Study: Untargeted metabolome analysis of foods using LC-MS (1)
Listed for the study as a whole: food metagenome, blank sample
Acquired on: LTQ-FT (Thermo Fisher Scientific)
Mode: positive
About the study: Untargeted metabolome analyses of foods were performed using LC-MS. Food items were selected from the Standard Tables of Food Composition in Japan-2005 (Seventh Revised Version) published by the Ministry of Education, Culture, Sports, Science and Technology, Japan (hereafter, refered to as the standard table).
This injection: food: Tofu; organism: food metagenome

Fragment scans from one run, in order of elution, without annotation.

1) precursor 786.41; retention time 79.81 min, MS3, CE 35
{333.451, 64}
{351.147, 30}
{473.209, 40}
{505.437, 58}
{545.716, 23}
{609.788, 33}
{627.562, 418}
{628.210, 45}
{645.588, 640}
{665.205, 37}
{668.636, 40}
{687.984, 27}
{690.574, 42}
{725.355, 117}
{743.167, 51}
{750.467, 392}
{768.439, 1000}

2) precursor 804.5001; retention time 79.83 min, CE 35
{505.343, 73}
{545.568, 37}
{627.710, 245}
{628.558, 426}
{645.344, 70}
{646.317, 316}
{668.436, 729}
{686.328, 112}
{750.495, 232}
{768.377, 988}
{785.660, 63}
{786.510, 1000}

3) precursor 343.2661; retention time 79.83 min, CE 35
{307.346, 30}
{325.307, 1000}

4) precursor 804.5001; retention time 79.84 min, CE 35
{505.527, 66}
{506.516, 64}
{546.476, 45}
{628.727, 536}
{629.379, 293}
{629.994, 37}
{646.980, 141}
{647.695, 22}
{667.430, 22}
{668.443, 64}
{669.434, 599}
{687.417, 128}
{717.301, 121}
{722.391, 83}
{750.758, 133}
{751.420, 97}
{768.363, 90}
{769.359, 429}
{786.186, 387}
{787.397, 1000}

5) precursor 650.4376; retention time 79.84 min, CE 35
{184.099, 1000}
{351.306, 91}
{370.341, 81}
{378.222, 65}
{389.032, 96}
{394.308, 309}
{412.394, 148}
{518.069, 115}
{531.942, 242}
{550.619, 87}
{588.931, 243}
{592.048, 49}
{599.734, 42}
{614.018, 87}
{631.518, 113}
{632.595, 664}
{633.370, 142}
{645.654, 31}

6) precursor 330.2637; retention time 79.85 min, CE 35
{97.916, 35}
{120.000, 65}
{143.141, 39}
{144.964, 339}
{155.199, 127}
{171.875, 56}
{182.917, 125}
{195.045, 31}
{212.971, 936}
{215.172, 148}
{252.011, 48}
{253.263, 57}
{254.099, 48}
{263.222, 130}
{266.974, 94}
{273.128, 77}
{277.757, 69}
{281.032, 476}
{283.010, 118}
{283.996, 95}
{288.974, 98}
{295.208, 759}
{299.208, 890}
{304.783, 122}
{306.861, 101}
{312.200, 1000}
{313.140, 779}

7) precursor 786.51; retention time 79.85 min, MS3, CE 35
{277.115, 70}
{474.318, 26}
{492.339, 87}
{502.253, 38}
{547.321, 23}
{551.120, 31}
{627.551, 303}
{628.783, 21}
{645.541, 672}
{654.389, 56}
{668.642, 47}
{670.455, 27}
{707.513, 39}
{725.237, 84}
{739.411, 31}
{743.522, 66}
{750.664, 378}
{768.461, 1000}

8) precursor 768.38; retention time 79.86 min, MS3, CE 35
{338.605, 26}
{399.978, 43}
{505.422, 170}
{527.947, 21}
{607.632, 44}
{609.276, 63}
{627.464, 1000}
{725.340, 41}
{750.513, 387}

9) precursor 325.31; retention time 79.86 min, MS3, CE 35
{108.822, 27}
{120.965, 39}
{128.992, 36}
{137.111, 47}
{145.053, 22}
{149.166, 32}
{151.104, 90}
{155.199, 49}
{159.364, 20}
{165.106, 54}
{169.090, 41}
{173.022, 50}
{183.144, 39}
{184.937, 112}
{187.079, 39}
{195.186, 38}
{197.080, 55}
{199.100, 38}
{201.075, 22}
{207.049, 43}
{209.370, 40}
{211.003, 43}
{223.178, 31}
{225.144, 103}
{237.028, 21}
{240.915, 34}
{243.172, 38}
{247.293, 346}
{279.161, 56}
{307.277, 1000}

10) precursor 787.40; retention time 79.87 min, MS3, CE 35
{351.513, 153}
{352.430, 41}
{357.465, 89}
{396.346, 131}
{424.623, 65}
{474.140, 140}
{505.601, 40}
{610.751, 92}
{627.494, 80}
{628.480, 567}
{645.546, 342}
{646.467, 225}
{668.434, 139}
{669.566, 119}
{751.554, 362}
{768.313, 391}
{769.547, 1000}

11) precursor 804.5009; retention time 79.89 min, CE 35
{505.502, 68}
{545.074, 46}
{627.617, 150}
{628.531, 532}
{645.738, 103}
{646.373, 174}
{667.923, 42}
{668.552, 729}
{670.423, 39}
{685.960, 54}
{686.746, 25}
{725.201, 65}
{749.896, 25}
{750.530, 192}
{768.411, 836}
{786.471, 1000}

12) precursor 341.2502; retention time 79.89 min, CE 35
{135.064, 26}
{247.173, 49}
{305.328, 33}
{323.257, 1000}

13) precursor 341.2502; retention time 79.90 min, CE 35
{307.272, 34}
{325.229, 1000}

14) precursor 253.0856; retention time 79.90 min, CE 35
{121.009, 22}
{129.032, 124}
{133.053, 21}
{134.894, 35}
{140.961, 60}
{150.952, 1000}
{152.029, 177}
{153.087, 33}
{155.075, 40}
{167.119, 117}
{168.978, 146}
{171.144, 21}
{174.908, 68}
{177.207, 26}
{179.120, 36}
{182.230, 35}
{193.102, 49}
{194.846, 90}
{197.111, 161}
{199.121, 55}
{207.203, 102}
{209.157, 57}
{210.217, 30}
{211.203, 105}
{212.035, 27}
{217.174, 300}
{223.167, 39}
{225.221, 129}
{235.198, 786}
{238.126, 206}
{239.059, 75}

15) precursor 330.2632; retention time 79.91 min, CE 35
{112.102, 25}
{151.146, 36}
{155.012, 126}
{159.177, 40}
{173.051, 346}
{175.167, 38}
{187.012, 26}
{192.211, 72}
{194.970, 346}
{199.200, 83}
{212.962, 1000}
{220.014, 77}
{222.030, 38}
{243.220, 89}
{252.038, 70}
{253.161, 44}
{254.317, 41}
{267.112, 394}
{268.893, 153}
{281.151, 204}
{294.228, 54}
{294.944, 325}
{296.149, 30}
{298.283, 225}
{299.120, 124}
{301.354, 30}
{312.370, 360}
{313.037, 336}
{320.782, 101}

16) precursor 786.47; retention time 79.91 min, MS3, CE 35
{277.225, 24}
{351.348, 37}
{373.746, 61}
{474.419, 81}
{505.574, 39}
{521.531, 24}
{571.308, 72}
{608.549, 21}
{609.675, 65}
{627.488, 249}
{628.358, 42}
{645.526, 456}
{646.447, 37}
{668.678, 55}
{688.568, 35}
{707.411, 121}
{725.587, 59}
{743.625, 23}
{750.234, 72}
{750.890, 77}
{768.472, 1000}

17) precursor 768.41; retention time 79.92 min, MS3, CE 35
{320.223, 26}
{413.351, 125}
{492.162, 127}
{505.445, 81}
{626.969, 125}
{627.586, 1000}
{750.660, 156}

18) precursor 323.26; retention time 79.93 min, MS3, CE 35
{130.897, 60}
{135.017, 136}
{143.266, 41}
{149.285, 54}
{151.062, 157}
{155.139, 139}
{156.949, 44}
{159.145, 38}
{167.390, 102}
{169.084, 258}
{175.222, 45}
{179.086, 114}
{182.900, 159}
{194.908, 43}
{196.853, 149}
{205.832, 36}
{209.020, 61}
{217.274, 78}
{225.103, 55}
{227.043, 73}
{239.329, 52}
{241.153, 42}
{245.157, 441}
{247.252, 403}
{257.185, 52}
{263.169, 41}
{267.207, 78}
{277.241, 139}
{281.040, 96}
{287.256, 205}
{295.507, 50}
{299.185, 61}
{303.141, 83}
{305.251, 1000}
{306.297, 41}
{307.233, 70}

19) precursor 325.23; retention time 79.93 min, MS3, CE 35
{122.995, 20}
{128.929, 30}
{136.932, 21}
{145.066, 21}
{149.145, 20}
{151.081, 44}
{157.028, 37}
{165.100, 33}
{169.012, 37}
{170.913, 22}
{172.963, 24}
{180.871, 40}
{183.058, 50}
{185.096, 65}
{195.051, 25}
{201.174, 28}
{211.262, 88}
{225.154, 63}
{229.114, 33}
{239.249, 27}
{247.207, 308}
{251.109, 27}
{307.216, 1000}

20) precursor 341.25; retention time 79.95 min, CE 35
{135.098, 20}
{231.142, 22}
{247.198, 38}
{323.249, 1000}

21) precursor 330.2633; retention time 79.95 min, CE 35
{122.879, 109}
{141.936, 144}
{145.046, 52}
{173.114, 51}
{195.048, 475}
{213.166, 1000}
{214.241, 193}
{230.212, 35}
{241.903, 43}
{244.145, 39}
{252.252, 49}
{253.183, 214}
{267.110, 153}
{269.954, 228}
{271.058, 171}
{275.010, 36}
{281.176, 216}
{289.058, 182}
{295.262, 335}
{298.828, 293}
{312.320, 722}
{313.130, 418}

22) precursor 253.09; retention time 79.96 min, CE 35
{118.973, 30}
{140.866, 121}
{151.076, 332}
{152.115, 37}
{157.062, 26}
{174.199, 24}
{177.225, 35}
{178.921, 75}
{181.828, 32}
{183.037, 119}
{184.957, 48}
{195.239, 131}
{197.222, 26}
{207.109, 146}
{211.183, 24}
{212.085, 30}
{217.136, 276}
{225.212, 104}
{226.179, 30}
{235.155, 1000}

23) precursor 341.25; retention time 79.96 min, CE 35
{307.184, 30}
{325.213, 1000}

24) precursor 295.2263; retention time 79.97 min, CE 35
{170.980, 31}
{235.260, 24}
{237.130, 37}
{241.185, 32}
{259.159, 55}
{277.258, 1000}

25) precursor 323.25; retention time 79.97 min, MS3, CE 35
{102.919, 52}
{107.061, 54}
{109.137, 88}
{121.081, 63}
{135.061, 102}
{145.010, 70}
{149.104, 154}
{150.970, 49}
{157.035, 82}
{161.161, 69}
{163.089, 47}
{166.950, 87}
{168.989, 157}
{170.970, 118}
{177.049, 47}
{183.050, 166}
{185.013, 75}
{195.090, 47}
{196.977, 171}
{205.087, 67}
{209.124, 76}
{211.148, 51}
{212.950, 60}
{227.165, 78}
{239.279, 59}
{241.207, 136}
{245.274, 280}
{247.259, 136}
{253.203, 96}
{255.431, 44}
{267.176, 90}
{277.141, 130}
{281.142, 130}
{287.348, 193}
{295.336, 73}
{305.301, 1000}

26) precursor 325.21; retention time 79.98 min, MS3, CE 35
{108.832, 45}
{122.969, 22}
{127.083, 21}
{130.993, 36}
{137.090, 27}
{148.979, 30}
{150.988, 74}
{154.935, 46}
{157.078, 51}
{159.008, 22}
{169.034, 81}
{173.182, 29}
{183.168, 27}
{185.003, 86}
{195.089, 25}
{211.022, 46}
{225.225, 38}
{237.178, 41}
{247.310, 361}
{249.213, 21}
{283.421, 33}
{289.370, 35}
{307.339, 1000}

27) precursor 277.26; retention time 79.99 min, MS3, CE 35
{93.002, 24}
{109.158, 29}
{121.167, 44}
{135.203, 124}
{149.242, 152}
{151.287, 63}
{159.113, 242}
{161.022, 134}
{163.073, 120}
{165.086, 208}
{171.129, 72}
{175.184, 101}
{179.245, 223}
{180.778, 64}
{185.150, 64}
{187.169, 158}
{194.985, 39}
{201.430, 47}
{206.647, 65}
{207.253, 286}
{215.450, 33}
{217.010, 118}
{219.374, 238}
{221.221, 269}
{231.202, 58}
{235.235, 338}
{241.272, 120}
{259.193, 1000}

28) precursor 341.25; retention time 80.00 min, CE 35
{135.034, 21}
{247.218, 48}
{305.281, 30}
{323.269, 1000}

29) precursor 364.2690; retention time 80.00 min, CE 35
{111.111, 115}
{119.002, 74}
{127.080, 64}
{130.938, 187}
{134.906, 64}
{140.940, 132}
{154.923, 267}
{164.891, 335}
{177.140, 351}
{183.175, 119}
{185.190, 43}
{187.147, 69}
{189.082, 72}
{193.069, 114}
{240.290, 87}
{251.263, 125}
{265.882, 108}
{277.209, 154}
{289.210, 155}
{312.985, 132}
{319.336, 250}
{320.272, 193}
{327.850, 109}
{329.169, 510}
{346.111, 1000}
{346.844, 952}
{351.319, 181}

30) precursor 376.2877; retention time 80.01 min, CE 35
{139.084, 29}
{150.816, 91}
{157.000, 30}
{168.992, 28}
{182.996, 27}
{190.908, 24}
{195.195, 32}
{203.251, 105}
{253.111, 54}
{255.104, 42}
{269.093, 111}
{271.228, 64}
{273.274, 57}
{299.049, 27}
{305.745, 27}
{309.348, 27}
{311.000, 96}
{312.096, 30}
{313.252, 129}
{314.023, 82}
{317.976, 25}
{327.161, 201}
{341.213, 1000}
{345.173, 114}
{347.305, 131}
{357.880, 299}
{359.025, 927}

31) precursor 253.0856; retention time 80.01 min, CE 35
{109.008, 54}
{150.883, 668}
{151.819, 117}
{167.127, 110}
{183.073, 68}
{195.101, 89}
{196.832, 91}
{211.141, 35}
{217.274, 161}
{225.217, 46}
{231.919, 228}
{232.955, 74}
{235.225, 1000}
{243.994, 208}

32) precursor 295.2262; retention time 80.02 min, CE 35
{170.974, 36}
{193.143, 23}
{211.003, 20}
{241.280, 29}
{253.243, 28}
{259.239, 34}
{277.183, 1000}

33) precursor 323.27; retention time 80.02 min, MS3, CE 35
{93.054, 38}
{111.083, 81}
{112.853, 72}
{127.013, 72}
{131.086, 126}
{132.849, 41}
{134.912, 61}
{140.998, 230}
{143.712, 55}
{147.043, 38}
{149.166, 31}
{157.014, 215}
{159.017, 123}
{167.166, 40}
{168.835, 78}
{175.106, 349}
{181.145, 143}
{183.162, 259}
{185.075, 66}
{189.106, 164}
{196.923, 304}
{205.351, 180}
{245.153, 41}
{247.208, 1000}
{257.293, 111}
{265.301, 28}
{267.098, 72}
{277.464, 312}
{281.246, 93}
{287.017, 173}
{305.262, 935}
{307.238, 103}

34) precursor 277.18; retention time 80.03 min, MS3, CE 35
{81.027, 50}
{95.065, 83}
{99.048, 51}
{120.989, 63}
{123.116, 69}
{127.217, 39}
{134.993, 257}
{137.087, 72}
{145.127, 57}
{147.145, 126}
{149.102, 136}
{151.148, 109}
{155.117, 38}
{159.251, 41}
{160.950, 75}
{162.871, 147}
{164.929, 90}
{168.994, 33}
{175.159, 151}
{179.126, 123}
{181.136, 68}
{185.313, 41}
{188.908, 38}
{193.204, 160}
{195.298, 41}
{199.097, 85}
{203.299, 44}
{207.109, 64}
{213.117, 110}
{219.234, 161}
{221.232, 74}
{231.174, 276}
{235.150, 52}
{241.236, 322}
{249.231, 151}
{259.323, 1000}

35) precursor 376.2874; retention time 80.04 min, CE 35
{109.086, 38}
{133.010, 34}
{151.154, 115}
{158.979, 46}
{160.992, 56}
{182.153, 38}
{196.871, 25}
{218.062, 30}
{224.938, 202}
{235.260, 37}
{243.047, 102}
{251.240, 67}
{260.060, 26}
{282.293, 50}
{286.197, 64}
{302.128, 133}
{305.266, 141}
{313.148, 146}
{319.669, 143}
{327.061, 271}
{331.910, 55}
{334.321, 36}
{335.247, 352}
{340.939, 525}
{345.213, 145}
{355.061, 41}
{357.094, 29}
{358.367, 1000}
{359.060, 417}

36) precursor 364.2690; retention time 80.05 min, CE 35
{106.994, 76}
{113.079, 68}
{122.849, 43}
{124.974, 205}
{127.138, 116}
{134.885, 153}
{139.034, 21}
{141.080, 28}
{146.915, 35}
{151.035, 60}
{153.028, 46}
{156.018, 55}
{164.967, 67}
{169.210, 25}
{177.195, 69}
{180.125, 32}
{181.133, 42}
{185.212, 62}
{197.886, 53}
{233.260, 74}
{237.036, 127}
{240.966, 251}
{243.986, 45}
{251.293, 96}
{269.192, 30}
{277.290, 186}
{299.107, 69}
{317.237, 68}
{328.312, 273}
{329.116, 125}
{332.080, 36}
{334.411, 114}
{342.178, 112}
{346.262, 1000}
{347.256, 119}
{354.816, 79}

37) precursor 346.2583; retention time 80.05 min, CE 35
{101.054, 73}
{113.040, 76}
{137.044, 67}
{151.028, 202}
{154.987, 229}
{163.010, 70}
{165.181, 56}
{179.209, 201}
{190.954, 109}
{195.157, 46}
{197.080, 147}
{208.981, 63}
{210.993, 251}
{217.265, 93}
{219.267, 93}
{223.064, 52}
{224.914, 93}
{227.798, 62}
{231.951, 111}
{237.257, 96}
{244.055, 47}
{245.906, 49}
{249.132, 90}
{251.082, 576}
{253.168, 193}
{268.190, 161}
{279.265, 166}
{293.282, 298}
{296.883, 240}
{304.178, 91}
{310.297, 259}
{311.029, 208}
{314.911, 417}
{327.387, 476}
{328.175, 794}
{329.077, 1000}

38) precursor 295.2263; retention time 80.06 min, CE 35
{171.074, 41}
{179.201, 23}
{195.121, 31}
{241.249, 37}
{253.176, 28}
{259.200, 54}
{277.272, 1000}

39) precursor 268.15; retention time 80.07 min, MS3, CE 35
{212.070, 1000}
{252.178, 68}

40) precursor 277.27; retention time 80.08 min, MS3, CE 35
{90.894, 35}
{93.093, 47}
{94.908, 44}
{105.079, 47}
{109.097, 34}
{110.884, 65}
{120.924, 80}
{135.166, 134}
{137.103, 55}
{138.950, 64}
{141.221, 33}
{147.150, 68}
{149.125, 163}
{151.083, 146}
{159.066, 85}
{161.144, 73}
{163.153, 92}
{165.095, 75}
{171.162, 52}
{173.085, 47}
{175.164, 148}
{177.237, 36}
{179.058, 66}
{181.111, 72}
{189.132, 109}
{193.071, 194}
{209.212, 37}
{213.154, 29}
{217.193, 128}
{219.235, 59}
{221.021, 173}
{231.216, 94}
{235.339, 134}
{241.142, 181}
{249.250, 73}
{259.204, 1000}
